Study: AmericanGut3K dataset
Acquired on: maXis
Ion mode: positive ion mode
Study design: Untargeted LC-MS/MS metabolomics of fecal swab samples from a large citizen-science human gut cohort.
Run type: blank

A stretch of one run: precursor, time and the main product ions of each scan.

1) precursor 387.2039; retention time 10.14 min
strong (>30%): 341.1935 385.2595 385.2910
medium (5-30%): 89.0599 195.1522 218.9222 258.9803 279.1773 297.2813 320.9991 322.9721 328.0040 339.3374 340.3448 352.9518 369.2798 385.2171 385.4234

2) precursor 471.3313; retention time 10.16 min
strong (>30%): 471.3281
weak (<5%): 82.9449 123.0848 171.1465 212.2370 239.1514 241.1438 244.9211 283.1883 284.8140 347.1845 348.4304 373.4176 375.9635 453.3450 468.3318 468.9793 469.3795

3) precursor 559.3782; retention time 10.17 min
strong (>30%): 559.3802
medium (5-30%): 106.0702 127.0833 127.1019 203.1283 236.1505 261.1698 262.9171 264.1832 423.0573 457.2834 479.3438 505.0177 515.3229 533.5521 556.4405 557.3577 557.5002

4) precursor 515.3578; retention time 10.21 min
strong (>30%): 515.3517
medium (5-30%): 157.1255 180.1135 192.0939 327.1985 385.1891 512.3732
weak (<5%): 181.9477 226.9392 283.1998 333.0090 378.8161 386.9841 467.3427 469.3135 473.2885 512.4099 513.3625

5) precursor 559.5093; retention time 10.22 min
strong (>30%): 87.0462 145.0858 161.0803 175.1368 185.1981 203.1225 209.1587 216.9195 303.1374 356.0725 424.3996 515.3301 531.8970 551.4100 556.3816 556.4371 557.3682 557.4870

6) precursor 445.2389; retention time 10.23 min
strong (>30%): 443.3007 443.3332 445.2446
medium (5-30%): 80.9484 371.7031 399.2362 400.2453
weak (<5%): 90.9800 107.9674 177.1140 191.0067 206.8947 218.9168 249.1841 308.9721 318.9983 328.2598 379.1801

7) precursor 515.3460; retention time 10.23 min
strong (>30%): 140.0704 283.2606 298.2275 304.9785 313.1992 323.2089 369.2200 433.9235 447.2939 458.2688 467.7279 469.3318 470.1365 478.2927 478.8441 496.1809 512.5081 513.3293

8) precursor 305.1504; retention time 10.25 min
strong (>30%): 113.0605 189.1297 285.1060 288.2339 303.1405
medium (5-30%): 80.9453 148.0831 184.8852

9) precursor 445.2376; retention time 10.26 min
strong (>30%): 443.3071 443.3401 445.2433
medium (5-30%): 117.0962 131.0895 149.1333 175.0343 204.1412 260.9517 309.1984 309.9879 311.0048 341.2023 341.2472 342.1984 375.2375 399.2311 443.2521

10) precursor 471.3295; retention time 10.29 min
strong (>30%): 471.3247
medium (5-30%): 80.9491 99.1157 115.1139 146.9612 198.0106 205.1113 213.1589 242.2522 333.0128 336.0637 408.2392 451.3573 468.3058 469.0141 469.3106 469.3490 469.4204

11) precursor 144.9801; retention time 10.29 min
strong (>30%): 121.9658 131.9606
medium (5-30%): 144.9811
weak (<5%): 80.9389 114.9576 127.9747 132.9546

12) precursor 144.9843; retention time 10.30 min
strong (>30%): 121.9658 131.9619
medium (5-30%): 144.9818
weak (<5%): 103.9559 122.9644

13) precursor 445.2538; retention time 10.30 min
strong (>30%): 399.2352 443.2876 443.3354
medium (5-30%): 80.9508 99.1138 139.0762 158.9617 206.0807 213.1632 218.9154 250.1726 293.1361 313.1767 333.1189 341.1879 376.9501 430.2154 443.2360

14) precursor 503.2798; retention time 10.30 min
strong (>30%): 503.2819
medium (5-30%): 132.9923 215.0808 341.1978 357.0004 365.2898 411.2709 438.1076 445.2607 457.2783 501.3797
weak (<5%): 124.0841 268.9901 338.2518 344.9671 347.1435 458.2770 466.9591

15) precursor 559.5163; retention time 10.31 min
strong (>30%): 559.5222
medium (5-30%): 87.0410 90.9820 119.0872 177.1178 194.1347 203.1282 228.1271 261.1677 285.1681 344.9777 457.2786 469.3351 491.9445 513.4009 556.3865 557.3679 557.4116

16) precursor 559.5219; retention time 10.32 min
strong (>30%): 559.5167
medium (5-30%): 87.0437 123.1203 168.0683 273.2186 281.9842 319.2274 457.2782 480.9735 515.3171 536.3007 556.3872 557.3553 557.4081
weak (<5%): 107.9686 175.0383 539.7929 556.9348

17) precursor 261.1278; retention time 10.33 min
strong (>30%): 261.1306
weak (<5%): 161.0960 222.9614 231.0066 232.0239 233.0631

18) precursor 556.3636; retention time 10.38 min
strong (>30%): 87.0458 209.0051 553.3598 554.4205 556.3668
medium (5-30%): 90.9766 96.1213 117.0917 123.1184 145.0869 207.0302 226.1109 298.3259 467.3260 553.2922 553.8205 553.8569 554.8613

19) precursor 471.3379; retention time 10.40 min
strong (>30%): 87.0451 89.0595 142.9374 191.1003 203.0327 205.1959 247.0731 304.9706 316.2842 399.2052 401.2884 408.2361 411.2363 418.0909 435.1882 463.2663 468.3075 469.3057

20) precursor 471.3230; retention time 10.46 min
strong (>30%): 89.0616 149.0917 223.1313 236.0535 241.1588 242.2860 295.0056 304.9413 323.2152 353.2747 370.2225 413.2214 433.0221 439.3455 452.9667 453.3369 462.5370 468.3415

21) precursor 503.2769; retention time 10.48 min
strong (>30%): 503.2798
medium (5-30%): 399.2443 400.2376 501.2633 501.3354 501.3883
weak (<5%): 236.0630 286.8810 356.9834 437.0949 437.1845 457.2759 463.0534 472.2720 497.2670 500.3230 500.3611 500.9671

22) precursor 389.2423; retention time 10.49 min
strong (>30%): 387.2006
medium (5-30%): 80.9476 133.0819 168.0004 223.0934 251.1980 262.0142 262.0621 341.1882 371.2335 386.9869 387.2775
weak (<5%): 254.9812 342.1988 373.2434

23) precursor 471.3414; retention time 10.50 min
strong (>30%): 120.9662 199.1485 212.9269 229.9470 283.1689 291.2243 332.9927 342.1986 401.2480 408.3205 425.1950 429.9815 468.3384 468.4297 469.1397 469.2423 469.3123 469.4423

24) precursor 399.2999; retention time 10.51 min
strong (>30%): 135.0792 357.1847 359.1396 397.2887 397.3268
medium (5-30%): 163.0034 249.1300 281.2712 296.2876 299.1425 332.9707 336.2877 340.1474 361.2494 379.3130 380.3057 381.2277 397.2206
